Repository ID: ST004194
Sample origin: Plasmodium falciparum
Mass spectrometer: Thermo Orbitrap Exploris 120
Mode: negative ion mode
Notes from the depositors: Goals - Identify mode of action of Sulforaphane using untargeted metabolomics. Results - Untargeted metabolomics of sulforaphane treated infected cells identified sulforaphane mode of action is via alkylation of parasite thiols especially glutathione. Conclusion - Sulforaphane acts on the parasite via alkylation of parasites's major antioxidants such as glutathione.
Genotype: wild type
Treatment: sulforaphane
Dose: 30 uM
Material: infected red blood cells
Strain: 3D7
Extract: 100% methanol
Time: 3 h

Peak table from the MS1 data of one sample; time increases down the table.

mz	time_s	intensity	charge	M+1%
773.546	1089	1.1e5	-	-
206.155	1089	1.1e5	-	-
321.220	1089	9.5e4	-	-
263.129	1090	7.0e5	-	-
250.145	1090	6.9e5	-	-
746.537	1090	4.7e5	1	39
632.173	1090	4.4e5	-	-
253.217	1090	4.0e5	-	-
555.376	1090	3.1e5	-	-
299.259	1090	3.0e5	-	-
482.329	1090	2.9e5	-	-
420.226	1090	2.9e5	-	-
236.129	1090	2.5e5	-	-
583.407	1090	2.5e5	-	-
570.383	1090	2.5e5	-	-
307.143	1090	2.1e5	-	-
233.155	1090	2.0e5	-	-
289.185	1090	1.7e5	-	-
106.189	1090	1.5e5	-	-
222.158	1090	1.1e5	-	-
107.746	1090	9.9e4	-	-
82.839	1090	7.5e4	-	-
135.945	1091	6.4e5	-	-
82.727	1091	5.6e5	-	-
269.249	1091	5.6e5	-	-
496.307	1091	3.4e5	1	42
255.242	1091	2.6e5	-	-
90.010	1091	2.4e5	-	-
286.177	1091	2.3e5	-	-
972.711	1091	2.1e5	-	-
397.227	1091	2.0e5	-	-
215.838	1091	2.0e5	-	-
659.395	1091	1.7e5	-	-
291.181	1091	1.1e5	-	-
189.132	1092	6.4e5	-	-
775.474	1092	5.6e5	-	-
985.725	1092	2.8e5	-	-
255.224	1092	2.8e5	-	-
361.260	1092	2.1e5	-	-
625.418	1092	2.0e5	-	-
227.212	1092	1.7e5	-	-
285.182	1092	1.5e5	-	-
368.227	1092	1.4e5	-	-
369.251	1092	1.4e5	-	-
291.215	1092	1.3e5	-	-
242.221	1092	1.1e5	-	-
93.020	1092	1.0e5	-	-
267.233	1092	9.8e4	-	-
283.228	1092	8.9e4	-	-
84.173	1093	5.9e5	-	-
82.279	1093	5.2e5	-	-
381.203	1093	5.1e5	1	32
125.899	1093	4.1e5	-	-
789.548	1093	3.7e5	-	-
786.530	1093	2.7e5	-	-
84.285	1093	2.2e5	-	-
373.275	1093	2.1e5	-	-
248.973	1093	2.0e5	-	-
451.831	1093	2.0e5	-	-
513.831	1093	1.4e5	-	-
235.134	1093	1.3e5	-	-
275.169	1093	1.1e5	-	-
749.491	1093	7.7e4	-	-
965.666	1094	4.2e5	-	-
451.349	1094	3.4e5	-	-
329.288	1094	3.1e5	-	-
844.558	1094	2.9e5	1	51
494.335	1094	2.5e5	-	-
127.897	1094	2.0e5	-	-
720.503	1094	1.9e5	-	-
714.478	1094	1.7e5	-	-
997.735	1094	1.5e5	-	-
678.448	1094	1.4e5	-	-
795.558	1094	1.2e5	-	-
280.236	1094	1.1e5	-	-
597.423	1094	9.4e4	-	-
251.148	1094	7.9e4	-	-
716.524	1095	7.2e5	1	50
888.585	1095	2.9e5	1	66
277.196	1095	2.2e5	-	-
805.537	1095	2.1e5	-	-
705.473	1095	1.8e5	-	-
276.197	1095	1.5e5	-	-
545.399	1095	1.3e5	-	-
482.831	1095	1.3e5	-	-
511.350	1095	1.1e5	-	-
496.326	1095	1.1e5	-	-
82.390	1095	9.1e4	-	-
742.539	1096	3.3e5	-	-
677.535	1096	2.5e5	-	-
225.167	1096	1.5e5	-	-
467.324	1096	1.2e5	-	-
221.862	1097	2.3e5	-	-
229.209	1097	2.0e5	-	-
225.168	1097	2.0e5	-	-
673.482	1098	8.5e4	-	-
76.970	1098	7.4e4	-	-
207.139	1098	7.2e4	-	-
125.900	1098	5.0e5	-	-
221.800	1098	4.6e5	-	-
381.734	1098	2.6e5	-	-
298.796	1098	1.3e5	-	-
819.559	1098	6.9e4	-	-
383.732	1099	4.9e5	-	-
287.798	1099	4.6e5	-	-
307.761	1099	1.6e5	-	-
472.665	1099	1.4e5	-	-
218.828	1099	1.4e5	-	-
227.793	1099	1.1e5	-	-
227.168	1099	1.1e5	-	-
387.729	1099	8.2e4	-	-
767.542	1099	7.2e4	-	-
385.731	1100	3.4e5	-	-
224.878	1100	1.0e5	-	-
465.663	1100	9.1e4	-	-
972.712	1100	8.3e4	-	-
185.106	1100	8.2e4	-	-
390.700	1101	1.6e5	-	-
818.556	1101	1.3e5	-	-
115.933	1101	1.1e5	-	-
794.555	1102	2.2e5	-	-
310.733	1102	1.6e5	-	-
225.154	1102	1.1e5	-	-
403.662	1102	1.0e5	-	-
570.267	1102	7.5e4	-	-
470.667	1102	7.0e4	-	-
223.798	1103	5.6e5	-	-
225.796	1103	3.1e5	-	-
474.664	1103	1.2e5	-	-
396.694	1103	1.0e5	-	-
481.631	1103	9.3e4	-	-
301.767	1104	5.5e5	-	-
312.731	1104	3.0e5	-	-
394.696	1104	2.4e5	-	-
746.516	1104	2.2e5	-	-
314.729	1104	1.8e5	-	-
585.204	1104	1.7e5	-	-
587.202	1104	1.5e5	-	-
715.471	1104	1.3e5	-	-
589.328	1104	1.1e5	1	37
401.664	1104	8.9e4	-	-
316.727	1104	7.0e4	-	-
485.627	1104	6.7e4	-	-
114.934	1104	6.7e4	-	-
219.864	1105	2.6e5	-	-
822.585	1105	1.8e5	-	-
378.728	1105	1.1e5	-	-
483.629	1105	1.1e5	-	-
616.372	1105	8.4e4	-	-
550.309	1105	8.4e4	-	-
105.936	1106	6.6e5	-	-
305.763	1106	5.0e5	-	-
374.732	1106	3.4e5	-	-
392.698	1106	2.6e5	-	-
376.730	1106	2.2e5	-	-
592.347	1106	1.1e5	-	-
834.587	1106	8.9e4	-	-
91.040	1106	8.5e4	-	-
563.561	1106	8.0e4	-	-
292.767	1107	5.9e5	-	-
383.698	1107	4.0e5	-	-
385.696	1107	3.1e5	-	-
371.219	1107	2.7e5	-	-
372.734	1107	2.1e5	-	-
381.700	1107	2.0e5	-	-
298.761	1107	1.8e5	-	-
472.630	1107	1.8e5	-	-
387.694	1107	1.6e5	-	-
463.665	1107	1.1e5	-	-
134.865	1107	1.0e5	-	-
289.796	1107	8.5e4	-	-
744.556	1108	7.1e5	1	51
207.830	1108	2.7e5	-	-
847.655	1108	1.3e5	-	-
474.628	1108	1.3e5	-	-
123.045	1108	7.5e4	-	-
476.626	1108	7.2e4	-	-
873.671	1108	4.3e5	1	57
107.934	1108	2.8e5	-	-
132.868	1108	2.1e5	-	-
846.587	1109	2.3e5	1	51
308.057	1109	7.7e4	-	-
276.799	1110	8.5e4	-	-
535.290	1111	1.3e5	-	-
134.866	1111	7.2e4	-	-
136.863	1111	6.7e4	-	-
93.034	1112	1.9e5	-	-
848.657	1119	7.8e4	-	-
823.590	1124	9.3e4	-	-
850.609	1125	1.1e5	-	-
725.996	1130	6.8e4	-	-
130.931	1130	5.1e5	-	-
1011.764	1130	7.8e4	-	-
253.086	1131	1.4e5	-	-
93.020	1136	7.0e4	-	-
100.946	1141	5.3e5	-	-
552.289	1142	6.7e5	-	-
777.454	1142	1.8e5	-	-
1013.778	1143	6.8e4	-	-
778.457	1144	8.3e4	-	-
779.451	1145	7.6e4	-	-
123.902	1151	6.3e5	-	-
725.494	1151	7.5e4	-	-
273.076	1153	7.3e4	-	-
738.502	1159	8.1e4	-	-
739.004	1163	7.3e4	-	-
93.021	1170	8.2e4	-	-
114.936	1177	6.9e5	-	-
114.936	1189	6.2e5	-	-
93.020	1194	7.8e4	-	-
123.902	1203	3.9e5	-	-
121.041	1204	8.6e4	-	-
451.346	1209	6.6e4	-	-
114.936	1213	5.4e5	-	-
121.041	1214	8.4e4	-	-
114.936	1233	4.5e5	-	-
451.349	1236	7.2e4	-	-
93.009	1241	6.6e4	-	-
93.020	1243	7.1e4	-	-
114.936	1244	4.4e5	-	-
494.335	1259	1.1e5	-	-
